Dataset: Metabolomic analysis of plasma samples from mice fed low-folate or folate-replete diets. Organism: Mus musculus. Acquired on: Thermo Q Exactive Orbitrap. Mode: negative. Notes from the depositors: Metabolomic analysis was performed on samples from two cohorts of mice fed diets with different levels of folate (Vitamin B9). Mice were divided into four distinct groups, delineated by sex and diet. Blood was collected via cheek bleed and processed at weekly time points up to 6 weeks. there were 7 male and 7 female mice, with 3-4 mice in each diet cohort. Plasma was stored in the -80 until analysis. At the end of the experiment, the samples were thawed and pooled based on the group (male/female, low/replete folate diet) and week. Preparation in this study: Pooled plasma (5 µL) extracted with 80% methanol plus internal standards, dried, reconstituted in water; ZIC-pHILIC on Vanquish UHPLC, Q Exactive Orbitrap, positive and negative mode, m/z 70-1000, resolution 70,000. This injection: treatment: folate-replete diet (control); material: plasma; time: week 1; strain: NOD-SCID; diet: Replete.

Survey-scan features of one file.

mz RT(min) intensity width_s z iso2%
607.108 9.36 5.9e4 6 - -
482.093 9.36 5.7e4 8 - -
229.072 9.36 4.2e4 15 - -
213.077 9.36 4.0e4 15 - -
304.071 9.38 4.4e5 21 - -
127.898 9.38 3.3e5 66 - -
124.045 9.38 2.2e5 8 - -
417.061 9.38 2.1e5 8 1 -
286.978 9.38 2.0e5 21 - -
486.023 9.38 1.8e5 19 - -
529.159 9.38 1.3e5 14 - -
270.077 9.38 1.0e5 9 - -
103.999 9.38 8.2e4 23 - -
564.059 9.38 7.7e4 6 - -
397.008 9.38 7.7e4 13 - -
564.999 9.38 6.7e4 6 - -
201.077 9.38 4.5e4 86 - -
124.014 9.40 2.5e5 19 - -
124.023 9.40 1.2e5 13 - -
292.046 9.40 9.2e4 9 - -
613.123 9.40 8.9e4 15 - -
654.175 9.40 8.7e4 12 - -
434.125 9.40 7.4e4 9 - -
411.984 9.40 5.0e4 16 - -
135.045 9.40 4.9e4 51 - -
167.108 9.40 4.2e4 66 - -
521.035 9.42 3.5e5 15 1 20
87.045 9.42 2.5e5 13 - -
187.062 9.42 8.1e4 81 - -
461.158 9.42 5.6e4 13 - -
282.253 9.42 5.3e4 30 - -
221.183 9.42 4.3e4 25 - -
537.007 9.42 4.0e4 10 - -
435.951 9.42 3.9e4 14 - -
84.009 9.42 3.8e4 83 - -
259.013 9.44 1.4e5 16 - -
218.067 9.44 1.1e5 15 - -
396.020 9.44 9.6e4 10 - -
374.037 9.44 8.9e4 12 - -
624.069 9.45 3.5e5 9 1 23
396.007 9.45 3.0e5 16 - -
874.102 9.45 2.0e5 8 1 39
127.007 9.45 1.2e5 13 - -
257.078 9.45 6.0e4 13 - -
316.035 9.45 5.5e4 14 - -
533.137 9.45 5.0e4 14 - -
159.067 9.45 4.5e4 78 - -
485.026 9.45 4.5e4 16 - -
881.575 9.45 4.2e4 17 - -
199.098 9.45 3.8e4 69 - -
165.020 9.47 4.6e5 17 - -
125.005 9.47 3.4e5 15 - -
749.087 9.47 3.1e5 9 1 38
123.971 9.47 3.1e5 14 - -
771.068 9.47 2.1e5 13 1 28
896.083 9.47 1.4e5 9 - -
591.139 9.47 1.3e5 12 - -
841.174 9.47 9.3e4 9 - -
311.110 9.47 8.5e4 10 - -
259.057 9.47 8.3e4 9 - -
272.008 9.47 8.0e4 23 - -
999.115 9.47 7.3e4 8 - -
363.092 9.47 6.0e4 20 - -
124.011 9.49 4.8e5 16 1 -
173.046 9.49 1.3e5 54 - -
473.163 9.49 1.3e5 10 - -
404.105 9.49 1.1e5 14 - -
543.017 9.49 9.4e4 13 - -
266.088 9.49 8.3e4 13 - -
267.073 9.49 7.3e4 14 - -
898.079 9.49 6.2e4 9 - -
189.077 9.49 6.0e4 45 - -
409.099 9.49 5.6e4 14 - -
152.972 9.49 5.3e4 16 - -
918.059 9.49 5.3e4 12 - -
239.060 9.49 5.0e4 20 - -
146.025 9.49 4.6e4 56 - -
181.998 9.49 4.0e4 18 - -
431.092 9.49 4.0e4 8 - -
113.036 9.51 3.1e5 13 - -
646.051 9.51 1.3e5 13 - -
866.562 9.51 1.2e5 179 - -
245.013 9.51 1.0e5 10 - -
123.994 9.51 9.5e4 13 - -
408.045 9.51 9.1e4 17 - -
648.077 9.51 8.1e4 14 - -
163.988 9.51 5.1e4 21 - -
570.099 9.51 5.0e4 7 - -
305.075 9.51 4.7e4 21 - -
249.150 9.51 4.7e4 68 - -
81.953 9.51 4.2e4 19 - -
91.022 9.53 4.9e5 85 - -
115.004 9.53 8.9e4 19 - -
793.045 9.53 7.4e4 14 - -
357.940 9.53 5.2e4 32 - -
822.582 9.53 4.7e4 25 - -
95.025 9.53 3.9e4 21 - -
479.924 9.55 1.1e5 8 - -
398.004 9.55 9.6e4 16 - -
543.001 9.55 7.6e4 17 - -
289.002 9.55 7.6e4 12 - -
488.106 9.55 5.7e4 15 - -
391.104 9.55 5.2e4 10 - -
668.030 9.55 4.9e4 14 - -
158.127 9.55 4.2e4 49 - -
123.977 9.55 4.2e4 14 - -
418.001 9.57 2.1e5 20 - -
273.000 9.57 2.1e5 21 - -
164.000 9.57 1.4e5 21 - -
401.947 9.57 1.2e5 16 - -
243.018 9.57 9.1e4 11 - -
215.057 9.57 4.9e4 23 - -
337.092 9.57 4.2e4 8 - -
92.022 9.57 3.8e4 29 - -
217.812 9.57 3.7e4 9 - -
278.043 9.59 1.3e5 12 - -
227.794 9.59 1.2e5 49 - -
116.935 9.59 1.1e5 313 - -
216.811 9.59 8.3e4 11 - -
419.958 9.59 6.0e4 16 - -
293.099 9.59 3.8e4 9 - -
225.796 9.61 4.0e5 74 - -
168.837 9.61 3.6e5 13 - -
174.829 9.61 1.2e5 12 - -
222.044 9.61 1.1e5 11 - -
218.807 9.61 5.9e4 8 - -
293.082 9.61 5.6e4 11 - -
273.008 9.61 5.6e4 22 - -
310.997 9.61 5.4e4 12 - -
375.951 9.63 5.2e5 16 1 15
145.051 9.63 1.8e5 12 - -
99.045 9.63 8.8e4 12 - -
220.808 9.63 8.1e4 13 - -
453.928 9.63 8.1e4 13 - -
124.046 9.63 7.8e4 9 - -
299.970 9.63 7.0e4 19 - -
298.973 9.63 6.1e4 21 - -
215.812 9.63 5.4e4 14 - -
176.826 9.63 4.8e4 9 - -
214.810 9.63 4.4e4 16 - -
293.011 9.63 3.8e4 19 - -
202.120 9.65 1.0e5 21 - -
313.052 9.65 6.5e4 15 - -
206.011 9.65 6.0e4 9 - -
314.729 9.65 5.4e4 42 - -
225.100 9.67 1.7e5 11 - -
144.067 9.67 8.6e4 12 - -
218.811 9.67 8.1e4 13 - -
265.020 9.67 7.8e4 9 - -
301.059 9.67 6.4e4 11 - -
193.036 9.67 4.3e4 29 - -
210.932 9.69 1.6e5 20 - -
238.109 9.69 1.2e5 80 - -
174.955 9.69 9.9e4 18 - -
170.046 9.69 8.0e4 13 - -
207.037 9.69 5.1e4 8 - -
209.935 9.69 4.5e4 15 - -
364.081 9.69 4.1e4 7 - -
323.063 9.69 3.8e4 15 - -
208.935 9.71 3.9e5 19 - -
324.094 9.71 3.0e5 11 1 -
897.913 9.71 1.1e5 21 - -
319.028 9.71 9.9e4 14 - -
239.065 9.71 8.9e4 11 - -
155.947 9.71 8.5e4 15 - -
288.909 9.71 7.4e4 15 - -
292.892 9.71 7.1e4 15 - -
597.601 9.71 6.0e4 19 - -
261.073 9.71 5.9e4 11 - -
243.063 9.71 5.0e4 14 - -
114.020 9.73 5.2e5 12 - -
204.052 9.73 1.2e5 9 - -
272.087 9.73 1.1e5 9 - -
165.092 9.73 8.4e4 86 - -
86.025 9.73 6.3e4 14 - -
215.093 9.73 3.8e4 32 - -
286.912 9.75 1.6e5 16 - -
199.073 9.75 1.2e5 9 - -
161.057 9.75 9.5e4 12 - -
144.028 9.75 7.7e4 12 - -
236.106 9.75 5.8e4 74 - -
255.039 9.75 5.1e4 7 - -
243.147 9.75 4.1e4 22 - -
257.925 9.75 4.0e4 20 - -
293.176 9.77 3.3e5 71 - -
251.032 9.77 2.8e5 11 - -
446.152 9.77 2.4e5 8 1 -
329.031 9.77 1.1e5 9 - -
231.048 9.77 8.8e4 8 - -
281.087 9.77 4.9e4 7 - -
104.039 9.77 4.1e4 6 - -
239.900 9.77 3.9e4 8 - -
406.903 9.77 3.8e4 15 - -
237.903 9.77 3.8e4 5 - -
232.925 9.79 5.2e5 15 - -
231.060 9.79 4.4e5 8 - -
265.083 9.79 1.8e5 12 - -
288.106 9.79 1.5e5 9 - -
239.141 9.79 1.0e5 82 - -
175.062 9.79 8.7e4 25 - -
72.009 9.79 6.8e4 11 - -
208.009 9.79 6.6e4 8 - -
184.008 9.79 6.0e4 7 - -
232.047 9.79 5.1e4 9 - -
148.062 9.79 4.8e4 8 - -
284.990 9.79 4.4e4 11 - -
107.039 9.79 4.3e4 9 - -
74.025 9.81 4.7e5 11 - -
237.125 9.81 2.8e5 89 - -
896.910 9.81 2.7e5 19 2 -
355.979 9.81 1.5e5 8 - -
235.067 9.81 1.5e5 7 - -
144.016 9.81 1.2e5 11 - -
182.013 9.81 8.6e4 8 - -
337.968 9.81 7.9e4 9 - -
307.115 9.81 7.9e4 7 - -
279.998 9.81 7.8e4 9 - -
116.929 9.81 6.8e4 21 - -
292.085 9.81 6.8e4 11 - -
238.040 9.81 6.5e4 12 - -
145.992 9.81 6.2e4 7 - -
556.167 9.81 5.1e4 9 - -
315.124 9.81 4.9e4 8 - -
253.030 9.81 4.7e4 6 - -
308.043 9.81 4.7e4 9 - -
236.031 9.81 4.4e4 9 - -
227.093 9.81 4.1e4 27 - -
217.064 9.81 3.9e4 6 - -
170.997 9.83 4.7e5 65 - -
214.833 9.83 4.5e5 134 - -
212.835 9.83 4.0e5 140 - -
282.008 9.83 1.8e5 9 - -
219.993 9.83 1.0e5 13 - -
77.029 9.83 8.9e4 9 - -
279.000 9.83 8.4e4 11 - -
898.413 9.83 5.6e4 19 - -
388.015 9.83 5.4e4 5 - -
211.098 9.83 4.8e4 74 - -
597.935 9.83 4.5e4 16 - -
221.155 9.83 4.5e4 57 - -
411.091 9.83 4.1e4 14 - -
229.072 9.83 3.8e4 45 - -
382.101 9.85 1.3e5 9 1 -
301.114 9.85 1.2e5 8 - -
340.068 9.85 1.2e5 13 1 -
337.078 9.85 8.6e4 15 - -
293.043 9.85 8.0e4 9 - -
294.180 9.85 6.4e4 43 - -
273.070 9.85 5.9e4 6 - -
205.072 9.85 5.2e4 32 - -
162.077 9.85 4.5e4 8 - -
277.145 9.85 3.8e4 54 - -
254.104 9.85 3.8e4 23 - -
168.028 9.86 2.4e5 13 - -
146.040 9.86 1.1e5 9 - -
329.125 9.86 9.5e4 60 - -
260.078 9.86 7.8e4 11 - -
354.153 9.86 6.1e4 13 - -
326.026 9.86 4.4e4 21 - -
302.056 9.86 4.3e4 12 - -
299.104 9.88 2.4e5 13 1 25
315.082 9.88 9.3e4 11 - -
488.163 9.88 8.9e4 8 - -
397.989 9.88 8.0e4 13 - -
189.041 9.88 7.7e4 16 - -
404.003 9.88 6.6e4 14 - -
494.176 9.88 6.4e4 11 - -
152.065 9.88 5.8e4 9 - -
299.057 9.88 5.1e4 14 - -
238.128 9.88 4.0e4 67 - -
208.021 9.88 3.8e4 14 - -
411.127 9.88 3.8e4 7 - -
389.145 9.88 3.8e4 9 - -
151.057 9.90 4.1e5 11 - -
107.067 9.90 2.2e5 11 - -
321.096 9.90 1.2e5 8 - -
320.012 9.90 8.7e4 12 - -
74.991 9.90 6.4e4 78 - -
133.046 9.90 6.2e4 11 - -
327.109 9.90 5.2e4 8 - -
357.135 9.90 4.4e4 6 - -
183.103 9.90 3.9e4 53 - -
310.130 9.90 3.9e4 53 - -
102.056 9.92 4.0e5 11 - -
349.138 9.92 2.8e5 8 - -
365.106 9.92 1.5e5 11 - -
343.112 9.92 1.4e5 9 - -
371.120 9.92 1.3e5 9 - -
129.033 9.92 1.1e5 11 - -
321.142 9.92 6.6e4 8 - -
356.040 9.92 5.6e4 12 - -
582.256 9.92 5.2e4 5 - -
151.063 9.92 5.1e4 11 - -
186.026 9.92 5.1e4 19 - -
327.156 9.92 5.0e4 7 - -
518.162 9.92 4.7e4 8 - -
343.124 9.94 3.9e5 9 1 -
321.086 9.94 2.1e5 13 - -
175.086 9.94 1.7e5 9 - -
216.831 9.94 1.7e5 130 - -
132.080 9.94 1.3e5 9 - -
214.069 9.94 1.2e5 13 - -
197.042 9.94 7.6e4 11 - -
182.059 9.94 7.0e4 18 - -
540.188 9.94 5.9e4 6 - -
312.732 9.94 5.1e4 74 - -
269.076 9.94 5.0e4 12 - -
546.202 9.94 4.4e4 6 - -
170.083 9.94 4.3e4 8 - -
178.060 9.94 3.8e4 11 - -
192.040 9.94 3.7e4 8 - -
348.054 9.96 3.8e5 14 - -
177.041 9.96 2.2e5 15 - -
385.177 9.96 2.0e5 12 1 -
157.062 9.96 1.5e5 12 - -
516.205 9.96 1.4e5 13 1 -
546.249 9.96 1.2e5 8 - -
568.246 9.96 9.3e4 7 - -
212.045 9.96 8.1e4 13 - -
267.012 9.96 4.1e4 6 - -
244.060 9.96 4.0e4 14 - -
306.077 9.98 2.7e5 34 1 -
131.088 9.98 1.1e5 11 - -
393.149 9.98 9.9e4 11 - -
185.057 9.98 7.5e4 12 - -
156.031 9.98 7.5e4 16 - -
387.141 9.98 7.0e4 8 - -
408.021 9.98 5.4e4 12 - -
363.133 9.98 5.3e4 11 - -
230.046 9.98 4.1e4 12 - -
300.050 10.00 3.0e5 12 1 -
283.105 10.00 2.8e5 11 1 -
426.032 10.00 9.6e4 12 - -
190.018 10.00 6.9e4 29 - -
268.050 10.00 5.1e4 15 - -
236.063 10.02 1.6e5 14 - -
267.072 10.02 9.6e4 14 - -
357.140 10.02 6.0e4 5 - -
197.074 10.02 5.9e4 11 - -
309.081 10.02 5.5e4 26 - -
239.116 10.02 4.2e4 7 - -
142.051 10.04 1.6e5 12 - -
334.119 10.04 1.1e5 8 - -
254.061 10.04 6.5e4 15 - -
242.997 10.04 5.6e4 14 - -
329.109 10.04 4.3e4 7 - -
379.122 10.04 4.2e4 6 - -
302.035 10.04 3.7e4 16 - -
245.013 10.06 2.7e5 13 1 -
194.906 10.06 1.6e5 61 - -
182.044 10.06 1.5e5 9 - -
137.035 10.06 4.9e4 14 - -
272.884 10.06 4.2e4 34 - -
119.017 10.08 1.8e5 9 - -
115.004 10.08 1.1e5 16 - -
320.092 10.08 5.7e4 6 - -
115.040 10.10 5.2e5 12 1 -
136.038 10.10 3.2e5 9 - -
92.048 10.10 3.1e5 12 - -
136.044 10.10 1.6e5 11 - -
297.071 10.10 1.3e5 7 - -
292.061 10.10 1.3e5 7 - -
139.045 10.10 9.3e4 11 - -
217.014 10.10 4.0e4 8 - -
159.023 10.12 3.7e5 9 - -
133.028 10.12 1.7e5 11 - -
388.984 10.12 1.5e5 8 - -
154.012 10.12 1.4e5 12 - -
479.158 10.12 1.0e5 8 - -
119.030 10.12 9.2e4 12 - -
199.016 10.12 8.6e4 11 - -
170.834 10.12 7.8e4 15 - -
383.973 10.12 6.5e4 9 - -
311.006 10.12 5.6e4 9 - -
265.148 10.12 5.1e4 65 - -
174.997 10.12 4.5e4 9 - -
474.147 10.12 4.1e4 9 - -
248.984 10.14 1.2e5 11 - -
177.021 10.14 9.2e4 11 - -
240.001 10.14 8.8e4 12 - -
212.963 10.14 8.7e4 11 - -
331.037 10.14 7.2e4 7 - -
137.046 10.14 5.6e4 11 - -
624.148 10.14 5.2e4 24 - -
215.057 10.14 4.8e4 40 - -
139.007 10.16 3.0e5 59 - -
326.962 10.16 1.1e5 11 - -
241.095 10.16 1.1e5 14 - -
229.012 10.18 1.6e5 11 - -
168.837 10.18 4.6e4 15 - -
192.989 10.20 1.4e5 9 - -
264.041 10.20 1.0e5 11 - -
254.034 10.20 9.5e4 11 - -
411.091 10.20 4.7e4 31 - -
232.969 10.20 4.4e4 6 - -
194.013 10.20 4.0e4 9 - -
268.086 10.22 2.0e5 12 - -
286.912 10.22 1.6e5 27 - -
294.766 10.22 1.0e5 109 - -
337.899 10.22 4.2e4 48 - -
